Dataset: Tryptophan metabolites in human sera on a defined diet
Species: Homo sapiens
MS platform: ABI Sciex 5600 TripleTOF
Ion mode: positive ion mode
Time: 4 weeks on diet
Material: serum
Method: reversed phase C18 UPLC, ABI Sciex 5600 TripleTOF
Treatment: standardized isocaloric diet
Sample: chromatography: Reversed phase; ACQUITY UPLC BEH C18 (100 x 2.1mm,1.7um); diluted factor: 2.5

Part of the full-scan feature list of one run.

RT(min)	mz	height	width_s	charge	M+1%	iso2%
0.42	352.354	1.8e3	23	-	-	-
0.42	225.282	9.2e2	11	1	19	-
0.65	110.018	2.4e3	9	-	-	-
0.69	272.976	2.2e3	9	-	-	-
0.69	130.098	1.9e3	16	-	-	-
0.69	147.127	1.6e3	11	-	-	-
0.73	175.137	4.2e3	18	-	-	-
0.73	156.092	1.5e3	16	-	-	-
0.81	226.976	5.3e4	16	-	-	-
0.88	430.966	5.0e4	16	1	8	3
0.88	498.963	3.3e4	14	-	-	-
0.88	362.969	3.2e4	16	1	6	3
0.88	158.980	3.0e4	16	-	-	-
0.88	90.984	1.2e4	16	-	-	-
0.88	378.946	4.4e3	11	1	9	-
0.88	294.973	3.6e3	16	1	8	4
0.88	219.106	2.2e3	16	-	-	-
0.88	327.090	1.8e3	14	1	17	-
0.88	463.084	9.6e2	18	-	-	-
0.88	310.950	9.6e2	11	-	-	-
0.88	355.100	9.1e2	14	-	-	-
0.96	203.073	1.0e5	7	1	11	4
0.96	162.128	1.5e4	9	1	11	-
0.96	140.081	1.0e4	7	-	-	-
0.96	130.061	4.7e3	7	-	-	-
0.96	384.164	3.6e3	9	-	-	-
0.96	104.115	2.7e3	9	-	-	-
0.96	219.049	1.1e3	7	-	-	-
0.96	298.087	8.1e2	16	-	-	-
1.00	118.096	1.2e4	16	1	8	-
1.00	116.080	1.1e4	9	1	10	-
1.00	258.138	6.0e3	7	-	-	-
1.00	245.101	5.7e3	7	-	-	-
1.00	70.070	3.2e3	11	-	-	-
1.00	298.135	1.9e3	7	-	-	-
1.00	309.163	1.9e3	7	-	-	-
1.00	241.057	1.5e3	9	-	-	-
1.04	72.086	8.5e3	7	-	-	-
1.04	294.038	2.1e3	9	-	-	-
1.04	325.150	1.9e3	9	-	-	-
1.04	278.154	7.8e2	7	-	-	-
1.08	229.179	3.7e3	18	1	16	-
1.08	187.077	1.2e3	11	-	-	-
1.08	234.007	9.3e2	21	-	-	-
1.11	54.012	7.3e3	9	-	-	-
1.11	219.120	1.4e3	9	-	-	-
1.11	241.181	1.3e3	11	1	15	-
1.15	169.052	3.0e4	7	-	-	-
1.15	130.098	4.3e3	7	1	6	-
1.15	142.038	3.4e3	7	-	-	-
1.15	84.087	1.1e3	7	-	-	-
1.19	79.027	3.2e4	9	1	7	11
1.19	64.002	4.1e3	9	-	-	-
1.19	61.014	1.0e3	9	-	-	-
1.23	182.100	2.4e4	14	-	-	-
1.23	132.114	1.5e4	18	-	-	-
1.23	91.061	1.4e3	9	-	-	-
1.23	148.057	1.0e3	14	-	-	-
1.27	291.103	1.4e3	18	-	-	-
1.34	130.062	2.0e3	11	1	6	-
1.57	294.189	1.3e3	18	1	27	-
1.57	276.176	1.3e3	16	-	-	-
1.73	86.066	1.2e3	11	-	-	-
1.73	153.081	1.0e3	14	1	11	-
1.84	128.082	1.1e3	12	-	-	-
1.84	155.097	1.0e3	12	-	-	-
1.88	129.082	9.7e2	21	-	-	-
1.96	232.180	4.7e3	11	1	22	-
1.96	367.195	7.8e2	9	-	-	-
2.03	209.114	1.6e3	9	-	-	-
2.03	192.086	1.6e3	7	-	-	-
2.23	120.091	3.0e4	9	1	14	-
2.23	166.103	2.9e4	9	1	14	2
2.23	103.063	2.2e3	9	-	-	-
2.23	149.074	1.8e3	9	-	-	-
2.23	131.061	1.3e3	9	-	-	-
2.42	352.353	8.8e2	14	1	38	10
2.72	100.084	3.3e3	9	-	-	-
2.88	200.167	8.7e2	7	-	-	-
2.92	130.978	1.7e3	23	1	11	-
3.03	188.089	1.0e5	7	-	-	-
3.03	189.093	4.4e4	11	-	-	-
3.03	206.122	1.3e4	11	-	-	-
3.03	181.090	9.9e3	7	-	-	-
3.03	160.111	9.2e2	11	-	-	-
3.22	367.194	1.4e3	7	-	-	-
3.22	155.086	1.1e3	16	-	-	-
3.22	137.073	8.2e2	12	-	-	-
3.26	246.197	1.9e3	12	-	-	-
3.34	207.132	8.8e2	9	-	-	-
3.38	185.147	2.8e3	7	-	-	-
3.41	352.353	2.7e3	11	1	33	9
3.45	169.114	1.1e3	9	-	-	-
3.45	142.100	8.3e2	11	-	-	-
3.49	181.090	2.1e4	11	-	-	-
3.49	186.077	1.0e3	46	-	-	-
3.49	272.165	9.0e2	12	-	-	-
3.68	261.156	2.7e3	11	-	-	-
3.72	239.175	1.2e3	9	-	-	-
3.80	114.101	1.0e3	9	-	-	-
3.95	188.089	2.0e3	11	1	16	-
4.10	169.103	2.5e3	7	-	-	-
4.10	227.113	2.0e3	9	-	-	-
4.10	151.090	1.5e3	9	1	13	-
4.10	123.091	1.5e3	9	-	-	-
4.14	173.098	1.1e3	9	-	-	-
4.14	213.096	9.9e2	9	-	-	-
4.30	130.978	1.9e3	113	-	-	-
4.30	305.192	8.2e2	14	-	-	-
4.33	156.117	1.5e3	9	-	-	-
4.33	139.088	8.3e2	16	-	-	-
4.45	197.148	3.0e3	9	-	-	-
4.68	211.117	1.9e3	9	-	-	-
4.68	171.118	1.3e3	18	-	-	-
4.68	153.105	1.3e3	14	-	-	-
4.68	213.134	1.0e3	11	-	-	-
4.68	117.945	9.5e2	23	-	-	-
4.68	144.116	8.6e2	9	1	14	-
4.76	217.129	3.2e3	9	1	7	-
4.76	180.084	2.1e3	7	-	-	-
4.91	130.062	1.5e3	9	-	-	-
5.06	227.113	1.5e3	7	-	-	-
5.14	120.091	1.6e3	14	-	-	-
5.18	195.101	6.5e3	9	1	19	4
5.25	187.115	1.9e3	23	-	-	-
5.37	258.047	8.6e2	18	-	-	-
5.41	209.099	3.8e3	18	-	-	-
5.41	231.148	2.1e3	12	-	-	-
5.41	169.102	1.1e3	11	-	-	-
5.41	123.091	1.1e3	7	1	18	-
5.56	170.134	1.5e4	7	-	-	-
5.56	227.152	9.4e3	11	-	-	-
5.56	285.163	7.0e3	14	-	-	-
5.56	152.122	2.9e3	7	-	-	-
5.56	142.136	2.8e3	9	-	-	-
5.56	153.106	2.4e3	11	1	9	-
5.56	188.148	2.1e3	7	-	-	-
5.56	169.103	1.3e3	9	-	-	-
5.56	135.093	1.3e3	7	-	-	-
5.56	125.107	1.2e3	7	-	-	-
5.60	289.190	5.3e3	14	-	-	-
5.71	285.163	1.7e3	14	-	-	-
5.75	211.166	3.0e3	7	-	-	-
5.75	271.145	1.5e3	12	-	-	-
5.75	231.147	9.2e2	9	-	-	-
5.91	96.969	2.9e3	34	-	-	-
5.91	158.977	2.8e3	32	1	12	-
5.91	112.966	1.5e3	16	-	-	-
5.91	352.352	1.1e3	14	-	-	-
5.91	89.946	1.1e3	16	-	-	-
5.91	98.969	8.6e2	16	-	-	-
5.91	97.975	7.8e2	9	-	-	-
5.94	120.091	8.2e2	9	-	-	-
6.06	194.135	8.2e3	9	1	15	-
6.06	172.150	6.9e3	12	1	13	-
6.06	155.121	5.7e3	9	1	13	-
6.06	109.110	3.2e3	9	1	10	-
6.06	212.148	9.7e2	11	-	-	-
6.10	199.166	2.5e3	16	-	-	-
6.17	201.133	4.3e3	9	1	19	-
6.17	241.130	3.9e3	16	-	-	-
6.17	186.240	8.5e2	9	-	-	-
6.17	299.173	7.8e2	16	-	-	-
6.25	287.237	1.0e3	11	-	-	-
6.33	233.118	8.8e2	11	-	-	-
6.40	206.103	9.6e2	9	-	-	-
6.75	153.038	1.2e3	7	-	-	-
6.86	184.152	4.4e3	9	-	-	-
6.90	112.965	1.4e3	28	-	-	-
6.94	130.978	1.6e3	28	1	14	-
6.94	273.197	1.1e3	11	-	-	-
6.94	117.945	1.0e3	28	-	-	-
6.94	239.116	9.2e2	14	-	-	-
6.94	217.129	8.1e2	11	-	-	-
7.02	310.235	1.9e3	11	-	-	-
7.25	176.089	2.5e3	9	-	-	-
7.25	233.002	9.2e2	11	1	22	-
7.32	185.133	1.4e3	7	1	10	-
7.36	271.185	2.0e3	9	-	-	-
7.36	311.181	1.8e3	9	-	-	-
7.36	253.170	1.0e3	11	-	-	-
7.40	171.118	4.7e3	14	-	-	-
7.40	125.107	4.1e3	9	-	-	-
7.40	195.120	2.3e3	16	-	-	-
7.40	109.110	1.1e3	12	-	-	-
7.52	255.148	1.0e4	9	1	25	-
7.52	215.150	7.8e3	14	1	24	-
7.52	233.163	2.8e3	11	-	-	-
7.52	129.066	2.0e3	11	-	-	-
7.52	286.081	1.8e3	7	-	-	-
7.52	327.114	1.6e3	11	-	-	-
7.52	111.054	8.2e2	16	-	-	-
7.52	197.137	7.9e2	14	-	-	-
7.55	310.236	3.3e3	9	-	-	-
7.63	313.198	1.4e4	7	-	-	-
7.63	186.168	3.3e3	9	-	-	-
7.63	208.153	2.1e3	11	1	20	-
7.63	169.139	1.6e3	9	1	13	-
7.63	300.178	1.1e3	28	-	-	-
7.67	273.200	1.2e4	7	-	-	-
